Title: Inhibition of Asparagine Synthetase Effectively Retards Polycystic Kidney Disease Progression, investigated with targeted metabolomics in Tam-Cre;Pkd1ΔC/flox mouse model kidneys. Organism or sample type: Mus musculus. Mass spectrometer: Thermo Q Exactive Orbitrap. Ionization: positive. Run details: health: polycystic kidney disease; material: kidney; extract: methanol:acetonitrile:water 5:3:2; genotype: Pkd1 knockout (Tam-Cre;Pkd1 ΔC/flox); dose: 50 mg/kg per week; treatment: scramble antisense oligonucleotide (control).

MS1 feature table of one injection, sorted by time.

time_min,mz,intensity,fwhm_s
2.36,729.419,8.1e5,1
2.36,484.384,6.2e5,2
2.36,707.169,6.1e5,4
2.36,452.373,4.7e5,4
2.36,78.833,4.2e5,1
2.36,667.177,3.0e5,4
2.36,736.521,2.8e5,1
2.36,79.272,2.7e5,1
2.36,688.115,2.7e5,3
2.36,691.463,2.6e5,1
2.36,702.791,2.5e5,3
2.36,200.201,2.4e5,1
2.36,86.079,2.3e5,5
2.36,372.347,2.3e5,3
2.36,584.358,1.8e5,1
2.36,489.340,1.7e5,4
2.36,205.017,1.7e5,20
2.36,732.811,1.5e5,2
2.36,84.044,1.2e5,3
2.36,399.764,1.1e5,2
2.36,716.817,1.0e5,1
2.36,371.101,7.5e4,2
2.36,132.102,7.3e4,2
2.36,440.358,1.3e6,2
2.36,87.092,1.2e6,3
2.36,685.393,1.2e6,1
2.36,128.118,9.7e5,3
2.36,111.092,9.3e5,2
2.36,126.103,8.9e5,3
2.36,692.495,7.5e5,1
2.36,73.941,7.0e5,1
2.36,445.314,6.5e5,2
2.36,647.437,6.1e5,1
2.36,112.087,5.8e5,2
2.36,74.380,5.0e5,1
2.36,162.104,4.1e5,2
2.36,417.345,3.2e5,1
2.36,690.479,2.8e5,1
2.36,671.788,2.6e5,3
2.36,673.774,2.5e5,2
